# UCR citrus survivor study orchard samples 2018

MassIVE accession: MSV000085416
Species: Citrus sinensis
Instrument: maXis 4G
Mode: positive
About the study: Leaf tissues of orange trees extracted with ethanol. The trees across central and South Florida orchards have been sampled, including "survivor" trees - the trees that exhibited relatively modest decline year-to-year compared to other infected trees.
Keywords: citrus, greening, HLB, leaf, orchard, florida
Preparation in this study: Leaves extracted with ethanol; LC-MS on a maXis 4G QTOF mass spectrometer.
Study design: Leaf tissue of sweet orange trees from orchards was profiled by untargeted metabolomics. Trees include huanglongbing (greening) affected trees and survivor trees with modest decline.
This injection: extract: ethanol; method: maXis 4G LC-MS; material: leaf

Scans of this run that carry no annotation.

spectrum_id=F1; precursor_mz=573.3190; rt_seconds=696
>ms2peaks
ion at 81.0309, 197
ion at 123.0432, 83
ion at 125.0568, 313
ion at 133.0994, 122
ion at 143.0725, 92
ion at 183.1001, 68
ion at 196.0721, 78
ion at 243.1743, 207
ion at 251.0652, 70
ion at 265.9059, 61
ion at 294.2167, 59
ion at 311.1578, 70
ion at 345.2432, 1000
ion at 346.2432, 381
ion at 347.2505, 83
ion at 349.1416, 320
ion at 402.7334, 85
ion at 423.2980, 71
ion at 443.2213, 88
ion at 552.4041, 59
ion at 570.3651, 59
ion at 571.4602, 83
$$$$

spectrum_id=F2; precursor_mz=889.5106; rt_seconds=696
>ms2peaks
ion at 100.0056, 99
ion at 147.1190, 76
ion at 177.0559, 78
ion at 184.8887, 125
ion at 193.0953, 115
ion at 263.2560, 109
ion at 270.9817, 82
ion at 286.9779, 91
ion at 329.0191, 113
ion at 511.6936, 74
ion at 513.2346, 93
ion at 538.3766, 97
ion at 570.5138, 175
ion at 587.4929, 99
ion at 605.2372, 130
ion at 606.2529, 99
ion at 611.2922, 128
ion at 613.2029, 86
ion at 613.2695, 76
ion at 730.7821, 103
ion at 886.5494, 97
ion at 889.5087, 1000
$$$$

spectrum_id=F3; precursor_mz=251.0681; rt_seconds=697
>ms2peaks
ion at 107.0502, 103
ion at 111.0887, 87
ion at 119.0895, 109
ion at 137.0975, 109
ion at 139.9875, 71
ion at 147.0326, 43
ion at 161.7980, 95
ion at 167.1478, 92
ion at 174.9324, 46
ion at 177.0939, 109
ion at 181.0627, 71
ion at 193.0751, 120
ion at 195.0664, 242
ion at 229.0835, 90
ion at 249.1454, 84
ion at 251.0718, 1000
$$$$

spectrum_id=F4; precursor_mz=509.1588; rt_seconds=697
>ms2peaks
ion at 123.0411, 169
ion at 161.0939, 78
ion at 229.0860, 82
ion at 243.0681, 131
ion at 244.1929, 114
ion at 250.9561, 84
ion at 251.0715, 466
ion at 255.9960, 89
ion at 262.1620, 91
ion at 265.0838, 291
ion at 271.1136, 76
ion at 277.1856, 84
ion at 281.0791, 1000
ion at 282.0861, 80
ion at 283.0881, 167
ion at 283.2637, 133
ion at 299.0784, 105
ion at 310.9883, 91
ion at 371.1929, 82
ion at 447.7045, 86
ion at 490.2884, 99
ion at 507.1664, 205
$$$$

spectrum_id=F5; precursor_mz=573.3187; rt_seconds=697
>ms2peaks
ion at 81.0299, 79
ion at 109.1031, 77
ion at 125.0582, 114
ion at 137.0551, 69
ion at 183.0638, 94
ion at 183.0966, 114
ion at 203.1760, 132
ion at 243.1778, 242
ion at 244.1562, 75
ion at 251.0700, 96
ion at 252.0674, 83
ion at 253.1096, 112
ion at 283.2680, 79
ion at 311.1472, 77
ion at 325.6558, 77
ion at 345.2414, 1000
ion at 346.2454, 346
ion at 349.1422, 356
ion at 350.1418, 151
ion at 570.3493, 71
ion at 571.2891, 108
ion at 571.4158, 88
$$$$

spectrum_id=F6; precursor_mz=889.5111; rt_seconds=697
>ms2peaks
ion at 123.0431, 102
ion at 137.0619, 138
ion at 184.8901, 116
ion at 192.0821, 113
ion at 195.0992, 104
ion at 270.9862, 155
ion at 288.9999, 138
ion at 289.0516, 107
ion at 295.0983, 141
ion at 324.2005, 110
ion at 329.0000, 119
ion at 329.0287, 144
ion at 341.3145, 144
ion at 358.9653, 116
ion at 559.5342, 119
ion at 570.5015, 130
ion at 581.3812, 107
ion at 605.2453, 237
ion at 605.2593, 285
ion at 611.2980, 141
ion at 759.8547, 104
ion at 889.5154, 1000
$$$$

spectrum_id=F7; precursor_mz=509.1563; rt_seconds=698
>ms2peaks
ion at 133.9753, 102
ion at 185.1070, 71
ion at 200.0021, 79
ion at 203.0415, 75
ion at 241.1483, 71
ion at 251.0675, 706
ion at 252.0712, 142
ion at 256.2572, 144
ion at 265.0900, 312
ion at 266.0882, 104
ion at 267.1007, 194
ion at 279.1611, 88
ion at 280.2001, 73
ion at 281.0793, 1000
ion at 282.0807, 448
ion at 283.1222, 85
ion at 295.1516, 75
ion at 299.0922, 450
ion at 369.0784, 73
ion at 488.8840, 85
ion at 507.1834, 231
ion at 507.3207, 71
$$$$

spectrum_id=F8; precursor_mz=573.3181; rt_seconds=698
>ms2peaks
ion at 81.0273, 173
ion at 119.0814, 149
ion at 147.1231, 115
ion at 170.1296, 142
ion at 183.1053, 193
ion at 188.0387, 169
ion at 193.0938, 115
ion at 209.0851, 136
ion at 234.1108, 153
ion at 236.9289, 153
ion at 238.1103, 119
ion at 243.1675, 336
ion at 251.1230, 129
ion at 267.0385, 119
ion at 275.1049, 112
ion at 345.2445, 1000
ion at 346.2417, 288
ion at 363.1749, 153
ion at 431.9915, 136
ion at 463.1827, 115
ion at 571.3450, 159
ion at 571.5009, 146
$$$$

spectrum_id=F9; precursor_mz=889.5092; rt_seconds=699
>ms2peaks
ion at 184.0797, 130
ion at 193.0886, 130
ion at 209.0747, 112
ion at 228.9763, 98
ion at 246.8724, 96
ion at 263.2323, 96
ion at 281.2646, 120
ion at 313.1567, 101
ion at 485.2674, 122
ion at 500.7013, 125
ion at 559.7740, 109
ion at 565.4231, 104
ion at 570.5111, 141
ion at 571.5173, 205
ion at 597.4310, 104
ion at 605.2265, 364
ion at 611.2704, 205
ion at 612.2865, 245
ion at 660.5605, 106
ion at 746.4795, 114
ion at 887.5772, 114
ion at 889.5056, 1000
$$$$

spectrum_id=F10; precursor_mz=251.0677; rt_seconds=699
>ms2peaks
ion at 83.0181, 44
ion at 104.9542, 59
ion at 111.0825, 68
ion at 195.0665, 48
ion at 248.9801, 22
ion at 251.0654, 1000
$$$$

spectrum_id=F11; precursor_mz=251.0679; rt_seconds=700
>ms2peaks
ion at 82.9420, 46
ion at 105.0324, 37
ion at 111.1180, 62
ion at 145.1009, 46
ion at 154.0578, 37
ion at 179.0669, 58
ion at 196.0792, 46
ion at 209.0845, 33
ion at 251.0685, 1000
$$$$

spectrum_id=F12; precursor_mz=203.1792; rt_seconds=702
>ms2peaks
ion at 86.9423, 211
ion at 97.0643, 289
ion at 116.9724, 289
ion at 118.9666, 444
ion at 119.0849, 211
ion at 133.1022, 656
ion at 135.1216, 311
ion at 139.9864, 1000
ion at 145.9646, 289
ion at 162.9102, 711
ion at 177.0527, 289
ion at 185.0592, 755
ion at 203.1830, 855
$$$$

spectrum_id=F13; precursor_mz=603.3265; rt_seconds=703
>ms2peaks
ion at 123.0423, 127
ion at 181.1236, 124
ion at 231.2010, 118
ion at 243.1689, 255
ion at 257.0788, 152
ion at 258.1580, 112
ion at 265.0956, 121
ion at 281.1270, 121
ion at 307.0490, 155
ion at 309.1021, 155
ion at 344.1849, 112
ion at 345.2419, 1000
ion at 346.2422, 174
ion at 349.0953, 174
ion at 349.1467, 519
ion at 357.2499, 112
ion at 388.2235, 112
ion at 399.3246, 130
ion at 401.1780, 168
ion at 584.2226, 124
ion at 601.3740, 183
ion at 601.5339, 124
$$$$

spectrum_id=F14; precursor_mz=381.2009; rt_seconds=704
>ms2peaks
ion at 85.0273, 102
ion at 123.0390, 195
ion at 135.0755, 102
ion at 149.0592, 107
ion at 178.0646, 104
ion at 193.0876, 182
ion at 207.1021, 99
ion at 209.0803, 112
ion at 215.0345, 107
ion at 216.0749, 177
ion at 217.0921, 102
ion at 229.0867, 147
ion at 237.1178, 147
ion at 240.0719, 118
ion at 257.0781, 241
ion at 261.0818, 110
ion at 265.0952, 107
ion at 294.1958, 115
ion at 313.1424, 1000
ion at 336.8079, 163
ion at 355.8047, 118
ion at 379.1723, 168
$$$$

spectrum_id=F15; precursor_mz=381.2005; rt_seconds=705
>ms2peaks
ion at 80.9496, 48
ion at 121.0610, 80
ion at 126.0587, 55
ion at 149.1338, 50
ion at 171.0046, 47
ion at 177.0932, 48
ion at 209.0800, 51
ion at 213.0549, 46
ion at 219.0662, 50
ion at 229.0865, 54
ion at 230.0891, 47
ion at 251.0893, 50
ion at 257.0784, 119
ion at 271.0977, 103
ion at 313.1417, 1000
ion at 314.1463, 85
ion at 324.8694, 48
ion at 325.1501, 47
ion at 379.0771, 74
ion at 379.1642, 65
ion at 379.2525, 86
ion at 381.2004, 203
$$$$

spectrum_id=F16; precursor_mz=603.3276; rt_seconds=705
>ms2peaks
ion at 85.0979, 82
ion at 87.0360, 75
ion at 107.0831, 82
ion at 126.0600, 77
ion at 184.8913, 84
ion at 243.1749, 207
ion at 250.8572, 118
ion at 258.0852, 93
ion at 269.1008, 111
ion at 281.0786, 207
ion at 282.8099, 75
ion at 288.0848, 98
ion at 291.9753, 95
ion at 345.2416, 1000
ion at 346.2366, 173
ion at 347.2880, 75
ion at 369.2372, 75
ion at 377.3109, 73
ion at 395.0764, 75
ion at 560.2819, 95
ion at 601.2911, 150
ion at 601.5383, 100
$$$$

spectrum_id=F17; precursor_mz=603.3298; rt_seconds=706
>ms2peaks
ion at 82.9445, 233
ion at 123.0414, 292
ion at 140.0476, 200
ion at 163.1515, 192
ion at 181.0836, 371
ion at 203.1854, 146
ion at 243.1764, 312
ion at 251.0684, 221
ion at 257.0764, 154
ion at 265.0865, 150
ion at 279.1430, 192
ion at 285.1045, 146
ion at 303.2076, 167
ion at 345.2467, 1000
ion at 349.1464, 579
ion at 403.1777, 146
ion at 403.1993, 154
ion at 433.1914, 154
ion at 447.3233, 158
ion at 481.2519, 154
ion at 600.3715, 154
ion at 601.3370, 167
$$$$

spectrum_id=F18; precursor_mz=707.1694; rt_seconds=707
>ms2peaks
ion at 149.0943, 35
ion at 173.9525, 34
ion at 195.1032, 53
ion at 207.0320, 40
ion at 216.9378, 28
ion at 271.1183, 28
ion at 291.2646, 32
ion at 299.0807, 41
ion at 313.2741, 34
ion at 349.1337, 30
ion at 355.0787, 27
ion at 362.9907, 30
ion at 371.1038, 65
ion at 373.0975, 53
ion at 382.2715, 30
ion at 427.2461, 32
ion at 447.1106, 29
ion at 451.1978, 32
ion at 577.5346, 63
ion at 578.5264, 29
ion at 579.5316, 32
ion at 707.1697, 1000
$$$$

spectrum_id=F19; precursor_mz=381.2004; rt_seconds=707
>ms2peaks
ion at 121.0630, 137
ion at 123.0371, 81
ion at 127.0511, 73
ion at 135.0780, 81
ion at 137.0440, 83
ion at 145.0661, 87
ion at 165.0915, 93
ion at 201.1653, 97
ion at 215.0282, 202
ion at 231.0981, 79
ion at 237.0286, 73
ion at 253.1099, 103
ion at 257.0841, 242
ion at 258.0706, 160
ion at 313.0877, 75
ion at 313.1459, 1000
ion at 314.1472, 317
ion at 315.1577, 121
ion at 339.1887, 91
ion at 379.0673, 133
ion at 379.1710, 81
ion at 379.2610, 111
$$$$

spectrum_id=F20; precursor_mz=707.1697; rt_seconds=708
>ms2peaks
ion at 83.0843, 60
ion at 123.0418, 63
ion at 140.0577, 66
ion at 199.0767, 76
ion at 205.0496, 70
ion at 224.0659, 89
ion at 225.0481, 68
ion at 242.8649, 60
ion at 252.0989, 78
ion at 279.9430, 87
ion at 286.9980, 66
ion at 297.0020, 86
ion at 301.0569, 100
ion at 356.0726, 76
ion at 447.1112, 91
ion at 567.4373, 74
ion at 577.5178, 248
ion at 578.5312, 86
ion at 593.5500, 65
ion at 646.5310, 63
ion at 652.5461, 60
ion at 707.1719, 1000
$$$$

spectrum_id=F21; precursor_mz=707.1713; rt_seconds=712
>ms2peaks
ion at 82.9448, 246
ion at 183.0730, 129
ion at 184.0767, 195
ion at 211.1051, 129
ion at 213.0659, 132
ion at 219.0234, 125
ion at 251.0656, 143
ion at 288.0778, 125
ion at 295.1628, 147
ion at 333.9986, 162
ion at 360.0401, 132
ion at 372.0554, 129
ion at 373.8407, 132
ion at 378.1603, 129
ion at 399.1563, 129
ion at 407.1977, 143
ion at 525.7863, 136
ion at 564.6400, 158
ion at 577.5311, 390
ion at 578.5182, 276
ion at 579.4586, 132
ion at 707.1671, 1000
$$$$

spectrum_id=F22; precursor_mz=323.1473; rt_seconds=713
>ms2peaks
ion at 123.0397, 88
ion at 140.0430, 59
ion at 170.1186, 49
ion at 195.0792, 53
ion at 210.0652, 58
ion at 211.0784, 69
ion at 213.0535, 46
ion at 237.1101, 85
ion at 239.0728, 59
ion at 241.0838, 74
ion at 243.0657, 108
ion at 250.8894, 46
ion at 255.0611, 55
ion at 259.0993, 69
ion at 261.8969, 91
ion at 281.0798, 529
ion at 282.0815, 72
ion at 297.1135, 53
ion at 299.0678, 61
ion at 301.0296, 53
ion at 303.1521, 51
ion at 323.1479, 1000
$$$$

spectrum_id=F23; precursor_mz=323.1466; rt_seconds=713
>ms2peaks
ion at 122.1112, 74
ion at 128.0655, 67
ion at 137.0602, 65
ion at 153.0536, 81
ion at 211.0753, 142
ion at 235.1394, 94
ion at 238.1179, 65
ion at 239.0673, 63
ion at 241.0506, 70
ion at 243.8828, 65
ion at 253.0819, 94
ion at 255.0604, 103
ion at 261.1903, 60
ion at 261.8922, 81
ion at 278.9700, 86
ion at 281.0802, 79
ion at 297.1094, 183
ion at 299.0998, 63
ion at 309.1089, 62
ion at 321.1761, 115
ion at 321.2374, 60
ion at 323.1491, 1000
$$$$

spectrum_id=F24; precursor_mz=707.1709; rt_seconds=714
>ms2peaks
ion at 168.0662, 90
ion at 175.1344, 90
ion at 178.9060, 101
ion at 184.8908, 155
ion at 191.8424, 101
ion at 195.0645, 101
ion at 205.1590, 110
ion at 220.0146, 101
ion at 222.8542, 98
ion at 253.1174, 98
ion at 335.1497, 101
ion at 356.0734, 104
ion at 367.2599, 98
ion at 389.2734, 98
ion at 396.2350, 93
ion at 433.2441, 115
ion at 463.3956, 90
ion at 537.2175, 98
ion at 577.5142, 96
ion at 578.5228, 163
ion at 705.5439, 135
ion at 707.1743, 1000
$$$$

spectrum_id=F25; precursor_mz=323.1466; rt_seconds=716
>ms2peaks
ion at 107.0846, 51
ion at 153.0500, 41
ion at 159.0454, 50
ion at 187.0431, 56
ion at 189.1165, 90
ion at 191.0685, 71
ion at 201.0616, 58
ion at 223.0939, 49
ion at 239.0808, 70
ion at 241.0522, 76
ion at 251.9117, 51
ion at 255.0662, 52
ion at 261.8847, 52
ion at 271.1013, 46
ion at 278.1165, 49
ion at 281.0842, 243
ion at 282.0791, 46
ion at 285.1204, 52
ion at 297.1085, 83
ion at 299.0891, 114
ion at 321.1556, 62
ion at 323.1469, 1000
$$$$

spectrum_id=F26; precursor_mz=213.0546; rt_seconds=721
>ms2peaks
ion at 82.9450, 62
ion at 87.0794, 92
ion at 96.9382, 88
ion at 100.0580, 32
ion at 100.9888, 85
ion at 116.9719, 55
ion at 118.9660, 37
ion at 137.0483, 32
ion at 138.0513, 58
ion at 141.9801, 42
ion at 155.0539, 51
ion at 155.0762, 65
ion at 158.0057, 106
ion at 160.9870, 62
ion at 167.0474, 62
ion at 185.0617, 316
ion at 186.0108, 53
ion at 195.1342, 65
ion at 203.9723, 106
ion at 213.0531, 1000
$$$$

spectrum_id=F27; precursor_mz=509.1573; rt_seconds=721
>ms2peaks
ion at 115.0768, 100
ion at 137.0640, 107
ion at 191.0654, 92
ion at 249.1115, 120
ion at 251.0722, 534
ion at 251.2875, 87
ion at 252.0800, 192
ion at 254.2514, 95
ion at 256.2712, 409
ion at 265.0828, 212
ion at 266.0967, 87
ion at 269.0825, 107
ion at 281.0774, 1000
ion at 282.0851, 372
ion at 283.0862, 140
ion at 283.2685, 100
ion at 299.0888, 289
ion at 376.1406, 97
ion at 425.2226, 92
ion at 467.0314, 112
ion at 507.1812, 209
ion at 507.2870, 162
$$$$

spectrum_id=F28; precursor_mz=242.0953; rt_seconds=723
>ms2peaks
ion at 131.0495, 507
ion at 145.0667, 149
ion at 155.0871, 170
ion at 159.0443, 118
ion at 173.0582, 153
ion at 175.0374, 253
ion at 177.0556, 123
ion at 183.0793, 123
ion at 185.0580, 161
ion at 187.0375, 375
ion at 187.0756, 102
ion at 188.0401, 102
ion at 189.0250, 118
ion at 189.0549, 1000
ion at 197.0640, 116
ion at 201.0575, 259
ion at 211.0729, 198
ion at 212.0871, 142
ion at 213.0531, 122
ion at 213.0927, 205
ion at 215.0727, 172
ion at 227.0733, 118
$$$$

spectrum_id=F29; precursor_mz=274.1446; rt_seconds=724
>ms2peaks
ion at 80.9463, 39
ion at 84.0923, 94
ion at 89.0817, 136
ion at 129.0535, 127
ion at 135.0844, 146
ion at 139.0397, 114
ion at 192.9697, 114
ion at 202.0873, 520
ion at 209.8786, 65
ion at 209.9757, 133
ion at 213.0166, 88
ion at 219.8918, 68
ion at 224.1081, 123
ion at 225.1661, 49
ion at 226.0868, 159
ion at 227.1658, 55
ion at 256.1300, 263
ion at 257.1409, 78
ion at 259.0837, 55
ion at 268.8751, 78
ion at 274.1465, 1000
$$$$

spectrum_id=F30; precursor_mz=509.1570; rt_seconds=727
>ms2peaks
ion at 107.9640, 68
ion at 183.0636, 68
ion at 228.2357, 166
ion at 251.0718, 482
ion at 252.0721, 162
ion at 253.0835, 74
ion at 256.2631, 604
ion at 257.2639, 77
ion at 265.0835, 260
ion at 267.0897, 122
ion at 269.0851, 160
ion at 281.0781, 1000
ion at 283.2631, 379
ion at 284.2746, 88
ion at 284.2968, 88
ion at 289.8611, 68
ion at 299.0870, 204
ion at 322.1015, 96
ion at 322.1774, 88
ion at 356.9449, 66
ion at 447.2737, 101
ion at 507.1865, 177
$$$$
